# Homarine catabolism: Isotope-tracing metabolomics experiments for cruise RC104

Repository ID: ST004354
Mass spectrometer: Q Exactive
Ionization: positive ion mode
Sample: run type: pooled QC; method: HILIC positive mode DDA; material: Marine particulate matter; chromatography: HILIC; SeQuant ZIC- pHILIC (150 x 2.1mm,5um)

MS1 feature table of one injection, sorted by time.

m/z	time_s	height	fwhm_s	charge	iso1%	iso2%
330.2633	349	8.5e3	14	-	-	-
181.1698	349	7.9e3	87	-	-	-
259.1649	351	6.6e4	46	1	21	-
315.3001	351	2.0e4	78	-	-	-
60.0580	351	1.4e4	17	-	-	-
104.0372	351	1.3e4	288	-	-	-
158.1538	351	1.1e4	7	-	-	-
190.0497	351	1.0e4	37	-	-	-
316.2841	351	9.5e3	31	-	-	-
132.0556	351	9.0e3	94	-	-	-
130.9665	351	7.9e3	27	-	-	-
112.0952	352	1.1e4	24	-	-	-
362.8989	352	1.1e4	27	-	-	-
262.1645	352	1.1e4	22	-	-	-
399.3938	352	1.0e4	31	-	-	-
108.0684	352	9.6e3	47	-	-	-
217.1584	352	8.5e3	9	-	-	-
228.1228	352	8.3e3	12	-	-	-
215.0889	354	1.5e4	23	-	-	-
111.0393	354	1.4e4	7	-	-	-
158.0963	354	1.2e4	25	-	-	-
199.1691	354	8.7e3	18	-	-	-
384.4023	355	2.2e4	120	-	-	-
73.5323	355	1.2e4	11	-	-	-
82.8654	355	9.8e3	46	-	-	-
420.3311	355	9.0e3	28	-	-	-
196.0827	355	8.1e3	18	-	-	-
146.5325	356	3.3e4	19	-	-	-
176.0350	356	1.9e4	24	-	-	-
275.1751	356	1.3e4	19	-	-	-
213.0943	356	1.1e4	28	-	-	-
89.0795	356	8.5e3	12	-	-	-
236.0732	356	7.8e3	35	-	-	-
172.1693	358	1.3e4	23	-	-	-
121.0887	358	8.3e3	60	-	-	-
156.0487	359	1.6e4	24	-	-	-
95.0495	359	9.8e3	9	-	-	-
68.0501	359	9.7e3	36	-	-	-
78.9562	359	8.5e3	19	-	-	-
109.0844	359	8.2e3	21	-	-	-
134.1174	360	2.4e4	41	-	-	-
300.9974	360	2.0e4	57	-	-	-
246.1445	360	1.8e4	8	-	-	-
708.5103	360	1.3e4	23	-	-	-
217.0886	360	1.2e4	29	-	-	-
186.9438	360	1.0e4	11	-	-	-
231.9288	360	8.4e3	11	-	-	-
212.1431	362	5.5e4	295	-	-	-
78.0343	362	1.9e4	29	-	-	-
324.2164	362	1.4e4	50	-	-	-
110.0715	362	1.4e4	13	-	-	-
86.0799	362	1.2e4	93	-	-	-
306.1807	362	1.1e4	53	-	-	-
217.1068	362	9.7e3	39	-	-	-
95.0688	363	2.8e4	12	-	-	-
319.0542	363	2.5e4	80	-	-	-
137.9035	363	1.8e4	12	-	-	-
137.6375	363	1.8e4	11	-	-	-
137.6362	364	5.8e4	20	-	-	-
138.4754	364	5.3e4	20	-	-	-
146.5328	364	4.4e4	25	-	-	-
175.0251	364	1.5e4	18	-	-	-
140.1067	364	1.5e4	11	-	-	-
521.3577	364	1.2e4	12	-	-	-
136.0213	364	1.2e4	24	-	-	-
253.0928	364	1.0e4	12	-	-	-
148.9933	365	4.4e4	61	-	-	-
384.3578	365	3.2e4	19	-	-	-
168.0252	365	2.8e4	58	-	-	-
192.1745	365	1.7e4	51	-	-	-
79.0422	365	1.5e4	12	-	-	-
313.1753	365	1.2e4	60	-	-	-
140.0550	367	5.4e4	24	-	-	-
141.0734	367	5.2e4	22	-	-	-
203.1313	367	4.1e4	26	-	-	-
160.0367	367	3.8e4	17	-	-	-
138.0857	367	3.1e4	16	-	-	-
100.0748	367	3.0e4	21	-	-	-
244.2631	367	1.9e4	25	-	-	-
137.1072	367	1.2e4	81	-	-	-
218.1384	367	1.0e4	13	-	-	-
138.0240	368	4.6e4	12	-	-	-
138.0839	368	3.8e4	21	-	-	-
100.0856	368	3.8e4	23	-	-	-
147.0815	368	3.5e4	20	-	-	-
147.0794	368	3.3e4	27	-	-	-
95.0688	368	3.2e4	12	-	-	-
138.0312	368	1.8e4	22	-	-	-
99.0759	368	1.5e4	27	-	-	-
141.0585	369	6.7e4	23	-	-	-
96.0447	369	5.4e4	23	-	-	-
343.2950	369	5.2e4	20	-	-	-
138.0845	369	4.8e4	20	-	-	-
146.1083	369	3.9e4	8	-	-	-
93.0577	369	3.2e4	22	-	-	-
219.0795	369	2.8e4	24	-	-	-
84.0481	369	1.8e4	22	-	-	-
202.1217	369	1.8e4	22	-	-	-
436.3415	369	1.8e4	51	-	-	-
138.1694	369	1.4e4	12	-	-	-
95.0494	369	1.2e4	26	-	-	-
203.1250	370	7.0e4	21	-	-	-
146.1170	370	5.4e4	23	-	-	-
84.0579	370	5.4e4	24	-	-	-
60.0644	370	5.2e4	54	-	-	-
94.5458	370	3.9e4	13	-	-	-
146.1074	370	3.6e4	20	-	-	-
520.3545	370	2.9e4	82	-	-	-
138.0736	370	2.3e4	12	-	-	-
427.1073	370	1.3e4	20	-	-	-
105.0426	372	6.6e4	83	-	-	-
168.0572	372	4.0e4	16	-	-	-
102.0585	372	3.6e4	22	-	-	-
60.0451	372	3.2e4	11	-	-	-
224.1643	372	2.6e4	9	-	-	-
243.2064	372	2.2e4	26	-	-	-
94.5470	372	1.8e4	20	-	-	-
225.0291	372	1.6e4	12	-	-	-
123.6402	372	1.2e4	22	-	-	-
89.0795	372	1.1e4	16	-	-	-
91.0421	373	2.9e4	25	-	-	-
60.0581	373	2.0e4	30	-	-	-
110.0602	373	1.8e4	25	-	-	-
110.0715	373	1.3e4	96	-	-	-
124.0767	373	1.2e4	12	-	-	-
138.4743	374	4.7e4	17	-	-	-
145.6196	374	4.6e4	33	-	-	-
138.0251	374	4.4e4	18	-	-	-
142.0682	374	4.1e4	27	-	-	-
196.0037	374	3.1e4	18	-	-	-
78.9562	374	1.6e4	97	-	-	-
279.1586	374	1.5e4	34	-	-	-
231.9288	374	1.4e4	14	-	-	-
216.0954	374	1.2e4	24	-	-	-
108.0684	374	9.9e3	22	-	-	-
83.2570	374	9.7e3	16	-	-	-
195.0876	376	2.8e4	32	-	-	-
107.0606	376	2.2e4	78	-	-	-
261.1206	376	2.0e4	64	-	-	-
138.2058	376	1.7e4	26	-	-	-
269.1606	376	1.4e4	8	-	-	-
126.0662	377	2.5e4	53	-	-	-
246.1445	377	1.8e4	13	-	-	-
288.2893	377	1.7e4	51	-	-	-
226.1799	377	1.5e4	28	-	-	-
258.2787	377	1.4e4	7	-	-	-
275.1750	377	1.3e4	23	-	-	-
95.0859	377	1.2e4	43	-	-	-
140.0106	377	1.2e4	18	-	-	-
175.1075	377	1.1e4	12	-	-	-
124.0951	377	1.1e4	32	-	-	-
117.1024	377	1.0e4	82	-	-	-
158.1173	378	4.9e4	24	-	-	-
165.1385	378	1.6e4	18	-	-	-
212.1490	378	1.6e4	15	-	-	-
220.1694	378	1.5e4	66	-	-	-
132.0556	378	1.5e4	23	-	-	-
138.1403	378	1.5e4	8	-	-	-
708.5102	378	1.4e4	26	-	-	-
137.1075	378	1.1e4	7	-	-	-
195.1226	380	2.5e4	21	-	-	-
187.1439	380	1.2e4	14	-	-	-
313.1753	380	1.2e4	24	-	-	-
213.0936	380	1.0e4	18	-	-	-
164.1361	381	1.6e4	14	-	-	-
235.0800	381	1.4e4	8	-	-	-
220.1176	381	1.3e4	20	-	-	-
193.1334	381	1.3e4	90	-	-	-
189.0732	381	1.2e4	20	-	-	-
332.1851	381	1.2e4	23	-	-	-
306.1808	381	9.4e3	42	-	-	-
229.1989	381	9.3e3	18	-	-	-
123.0933	381	8.0e3	12	-	-	-
398.3734	382	1.6e4	19	-	-	-
142.1227	382	1.3e4	22	-	-	-
392.2870	382	1.1e4	24	-	-	-
121.0721	383	6.1e4	12	-	-	-
147.9590	383	1.6e4	18	-	-	-
176.1432	383	1.2e4	28	-	-	-
228.0574	383	1.2e4	10	-	-	-
274.1216	383	9.5e3	11	-	-	-
96.0641	383	9.3e3	22	-	-	-
182.1175	383	8.8e3	55	-	-	-
182.1026	383	8.5e3	13	-	-	-
102.0665	385	3.6e4	18	-	-	-
146.1083	385	1.4e4	14	-	-	-
107.0705	385	1.4e4	16	-	-	-
216.0962	385	9.8e3	8	-	-	-
184.0678	385	9.1e3	6	-	-	-
87.0558	385	8.8e3	7	-	-	-
298.1504	386	1.7e4	35	-	-	-
199.1803	386	1.4e4	11	-	-	-
183.0726	386	1.3e4	20	-	-	-
166.0497	386	1.0e4	35	-	-	-
316.1879	386	8.6e3	18	-	-	-
165.0620	388	6.3e4	23	-	-	-
218.1385	388	1.5e4	36	-	-	-
262.1435	388	9.5e3	55	-	-	-
367.3313	388	9.0e3	29	-	-	-
181.0394	389	1.2e4	19	-	-	-
269.1605	389	8.8e3	28	-	-	-
156.1382	392	7.9e3	18	-	-	-
146.5331	394	1.1e4	7	-	-	-
95.0494	394	1.0e4	7	-	-	-
240.2319	394	9.5e3	14	-	-	-
93.0344	394	8.8e3	15	-	-	-
170.1287	394	8.8e3	48	-	-	-
240.1420	395	2.5e4	121	-	-	-
112.0871	395	1.5e4	130	-	-	-
215.0887	395	1.2e4	17	-	-	-
103.0505	395	1.0e4	24	-	-	-
170.1174	395	9.2e3	62	-	-	-
129.1022	395	9.2e3	69	-	-	-
199.1076	396	1.0e4	42	-	-	-
215.0889	400	1.0e4	13	-	-	-
245.1493	400	1.0e4	32	-	-	-
225.9366	402	1.2e4	23	-	-	-
210.0500	402	9.5e3	27	-	-	-
95.0492	402	8.7e3	6	-	-	-
142.0516	403	2.3e4	28	-	-	-
167.0831	403	1.2e4	14	-	-	-
192.1017	403	9.4e3	35	-	-	-
107.0494	403	7.9e3	12	-	-	-
103.0545	405	3.7e4	20	-	-	-
140.9591	405	3.1e4	23	-	-	-
136.0215	405	9.6e3	76	-	-	-
164.0351	405	8.9e3	17	-	-	-
174.1363	406	6.4e4	26	-	-	-
242.0441	406	8.8e3	30	-	-	-
269.0744	406	8.5e3	27	-	-	-
94.5462	408	3.5e4	27	-	-	-
84.0579	408	3.2e4	12	-	-	-
167.0832	408	1.5e4	11	-	-	-
127.1247	408	8.1e3	19	-	-	-
128.1310	409	3.0e4	24	-	-	-
330.0594	409	1.2e4	29	-	-	-
201.0177	409	9.8e3	24	-	-	-
173.1301	409	9.2e3	21	-	-	-
235.9128	409	8.1e3	79	-	-	-
162.0759	411	2.2e4	30	-	-	-
142.0862	411	1.5e4	48	-	-	-
95.0494	411	9.8e3	9	-	-	-
199.9837	411	9.1e3	34	-	-	-
144.0655	412	1.0e4	31	-	-	-
212.0738	412	9.3e3	41	-	-	-
82.5376	412	8.0e3	13	-	-	-
165.0756	413	1.5e4	28	-	-	-
175.1076	413	9.4e3	29	-	-	-
168.1229	415	8.5e3	35	-	-	-
213.0938	415	7.9e3	32	-	-	-
210.1333	416	1.9e4	24	-	-	-
233.9146	416	1.0e4	86	-	-	-
160.0310	416	9.7e3	21	-	-	-
215.0877	416	9.3e3	24	-	-	-
226.2105	417	8.0e3	35	-	-	-
140.0494	419	2.9e4	23	-	-	-
145.0970	419	1.6e4	67	-	-	-
205.1182	419	8.9e3	58	-	-	-
158.0810	419	8.6e3	59	-	-	-
94.5461	420	4.4e4	20	-	-	-
175.0016	420	2.3e4	17	-	-	-
198.0984	420	1.4e4	21	-	-	-
110.0351	420	1.4e4	27	-	-	-
95.0493	420	1.1e4	11	-	-	-
230.0592	420	1.0e4	21	-	-	-
240.1089	420	9.3e3	26	-	-	-
83.0558	422	1.3e4	11	-	-	-
140.0431	422	1.0e4	27	-	-	-
137.0354	422	9.3e3	14	-	-	-
141.0465	422	9.0e3	24	-	-	-
160.0247	422	7.9e3	11	-	-	-
157.0832	423	3.2e4	21	-	-	-
183.1006	423	2.4e4	23	-	-	-
229.1989	423	8.1e3	38	-	-	-
144.9273	424	2.9e4	94	-	-	-
119.0354	424	9.1e3	25	-	-	-
195.0988	424	8.9e3	20	-	-	-
113.0712	424	8.3e3	37	-	-	-
139.0725	426	5.0e4	20	-	-	-
94.5463	426	3.5e4	23	-	-	-
150.0773	426	3.1e4	21	-	-	-
250.0796	426	8.1e3	18	-	-	-
399.3939	426	8.1e3	18	-	-	-
240.2318	426	8.1e3	24	-	-	-
126.1026	426	7.9e3	46	-	-	-
225.2071	427	4.8e4	216	-	-	-
84.0579	427	3.7e4	11	-	-	-
162.1123	427	2.6e4	11	-	-	-
195.1227	427	1.3e4	11	-	-	-
225.0293	427	8.0e3	40	-	-	-
144.0687	429	7.0e4	6	-	-	-
144.0751	429	4.1e4	11	-	-	-
143.0657	429	2.6e4	10	-	-	-
217.1068	429	1.3e4	27	-	-	-
218.1021	429	1.1e4	23	-	-	-
147.0875	429	9.2e3	21	-	-	-
99.0920	430	8.7e3	25	-	-	-
330.2634	430	8.4e3	76	-	-	-
168.1494	433	5.8e4	24	-	-	-
84.0578	433	2.9e4	6	-	-	-
83.0657	433	2.1e4	52	-	-	-
176.1280	433	1.7e4	20	-	-	-
106.9718	433	8.6e3	74	-	-	-
206.0249	434	1.3e4	61	-	-	-
215.0885	434	8.6e3	27	-	-	-
109.0763	436	2.6e4	30	-	-	-
263.1109	436	1.2e4	13	-	-	-
115.5573	436	1.0e4	57	-	-	-
317.0776	436	8.0e3	25	-	-	-
120.1020	437	3.5e4	17	-	-	-
83.0561	437	2.0e4	39	-	-	-
127.0635	437	1.2e4	17	-	-	-
196.0637	437	1.1e4	21	-	-	-
199.1076	437	1.0e4	21	-	-	-
361.1600	439	2.8e4	23	-	-	-
251.1023	439	1.5e4	18	-	-	-
227.1023	439	1.1e4	35	-	-	-
87.0558	439	1.1e4	45	-	-	-
236.1643	439	1.0e4	22	-	-	-
287.1510	440	2.3e4	21	-	-	-
104.1073	440	1.6e4	39	-	-	-
85.0514	440	1.4e4	26	-	-	-
340.0284	440	8.8e3	25	-	-	-
283.1285	441	4.1e4	26	-	-	-
201.0521	441	3.2e4	24	-	-	-
229.1215	441	2.4e4	20	-	-	-
340.1546	441	1.8e4	20	-	-	-
76.0805	441	1.6e4	18	-	-	-
208.0967	441	1.0e4	28	-	-	-
177.0545	441	9.8e3	75	-	-	-
212.0738	441	9.5e3	39	-	-	-
151.1440	443	2.2e4	11	-	-	-
338.1599	443	1.9e4	22	-	-	-
226.1071	443	1.1e4	57	-	-	-
186.0595	443	9.1e3	13	-	-	-
96.0448	443	8.6e3	13	-	-	-
84.0579	444	3.6e4	15	-	-	-
88.1125	444	2.2e4	21	-	-	-
195.1223	444	9.3e3	6	-	-	-
215.0881	444	8.5e3	19	-	-	-
150.1124	446	1.6e4	28	-	-	-
77.0733	446	1.5e4	21	-	-	-
185.0670	446	1.1e4	14	-	-	-
213.0936	446	1.0e4	30	-	-	-
138.0273	446	8.5e3	18	-	-	-
114.1045	446	7.8e3	23	-	-	-
286.1412	447	2.3e4	24	-	-	-
270.1207	447	1.2e4	21	-	-	-
168.0654	447	1.1e4	32	-	-	-
311.1404	447	8.5e3	14	-	-	-
187.9447	448	7.8e3	45	-	-	-
119.0833	450	4.8e4	7	-	-	-
158.0941	450	1.0e4	11	-	-	-
136.9461	450	7.8e3	35	-	-	-
113.0478	451	2.3e4	18	-	-	-
207.0589	451	1.8e4	58	-	-	-
195.9742	451	1.4e4	33	-	-	-
116.0578	451	1.2e4	15	-	-	-
195.1224	451	1.1e4	7	-	-	-
176.0858	451	8.8e3	15	-	-	-
222.1123	453	8.4e3	18	-	-	-
180.1089	454	4.9e4	6	-	-	-
73.0766	454	4.0e4	5	-	-	-
143.0656	454	3.8e4	6	-	-	-
101.0826	454	3.5e4	12	-	-	-
117.1137	454	2.4e4	6	-	-	-
101.0713	454	2.0e4	21	-	-	-
158.9860	454	1.9e4	46	-	-	-
117.0660	454	1.7e4	16	-	-	-
235.0901	454	1.7e4	23	-	-	-
193.1546	454	1.5e4	23	-	-	-
148.0967	454	1.5e4	36	-	-	-
227.1752	454	1.5e4	22	-	-	-
89.0714	454	1.3e4	88	-	-	-
197.1283	454	1.3e4	77	-	-	-
151.0963	454	1.2e4	22	-	-	-
153.0505	454	1.0e4	21	-	-	-
129.1022	454	9.5e3	6	-	-	-
352.2589	454	9.4e3	16	-	-	-
166.9912	454	9.3e3	19	-	-	-
158.1539	454	9.1e3	40	-	-	-
84.0579	455	3.1e4	6	-	-	-
236.1241	455	2.3e4	21	-	-	-
234.0561	455	1.7e4	8	-	-	-
166.0497	455	1.6e4	12	-	-	-
112.0952	455	1.5e4	22	-	-	-
117.7550	455	1.5e4	8	-	-	-
133.0985	455	1.2e4	14	-	-	-
116.0020	455	1.1e4	16	-	-	-
131.0815	455	9.0e3	30	-	-	-
82.5376	456	1.7e4	29	-	-	-
115.0604	456	1.6e4	12	-	-	-
170.1286	456	1.2e4	16	-	-	-
130.9665	456	1.1e4	30	-	-	-
158.1174	456	1.0e4	19	-	-	-
168.0687	456	1.0e4	19	-	-	-
226.0158	456	8.5e3	12	-	-	-
162.1123	458	7.1e4	33	-	-	-
274.0566	459	2.0e4	120	-	-	-
162.9843	459	1.9e4	49	-	-	-
